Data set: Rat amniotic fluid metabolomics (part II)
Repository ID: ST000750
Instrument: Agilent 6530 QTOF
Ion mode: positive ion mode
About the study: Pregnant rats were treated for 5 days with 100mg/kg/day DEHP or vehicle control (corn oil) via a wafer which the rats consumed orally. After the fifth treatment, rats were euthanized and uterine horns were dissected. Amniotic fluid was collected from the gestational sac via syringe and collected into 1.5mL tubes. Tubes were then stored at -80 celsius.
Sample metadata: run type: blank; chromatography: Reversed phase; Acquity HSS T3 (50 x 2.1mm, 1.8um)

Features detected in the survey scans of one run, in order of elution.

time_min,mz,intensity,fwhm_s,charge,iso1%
0.51,400.905,8.9e3,3,-,-
0.51,284.927,7.7e3,4,1,28
0.51,353.948,7.1e3,3,-,-
0.51,314.920,6.9e3,4,-,-
0.51,399.908,6.7e3,3,-,-
0.51,528.863,5.0e3,3,-,-
0.51,426.905,4.6e3,3,-,-
0.51,384.927,4.6e3,3,-,-
0.51,558.853,4.4e3,2,-,-
0.51,557.858,3.8e3,3,-,-
0.52,133.097,2.1e4,3,-,-
0.52,116.071,1.1e4,3,-,-
0.52,130.085,7.9e3,3,-,-
0.52,115.087,5.4e3,3,-,-
0.52,203.223,2.3e4,3,1,13
0.52,146.165,1.9e4,6,-,-
0.53,220.935,2.6e4,2,-,-
0.53,204.957,1.9e4,3,-,-
0.53,64.016,1.6e4,2,-,-
0.53,470.889,1.1e4,2,-,-
0.53,418.879,9.4e3,2,-,-
0.53,532.859,3.9e3,2,-,-
0.53,600.852,3.7e3,2,-,-
0.54,408.920,2.1e4,2,-,-
0.54,304.896,1.8e4,2,-,-
0.54,492.884,1.6e4,2,-,-
0.54,155.078,5.8e3,3,-,-
0.54,780.811,5.2e3,2,-,-
0.54,712.829,5.0e3,2,-,-
0.55,174.937,1.7e4,3,-,-
0.55,258.899,1.5e4,2,-,-
0.55,106.950,1.4e4,2,-,-
0.55,122.924,1.3e4,2,-,-
0.55,169.094,5.0e3,3,-,-
0.55,640.832,4.8e3,3,-,-
0.55,327.052,4.4e3,2,-,-
0.55,394.873,4.3e3,3,-,-
0.55,190.911,4.2e3,2,-,-
0.56,218.919,2.1e4,2,-,-
0.56,191.076,1.8e4,2,-,-
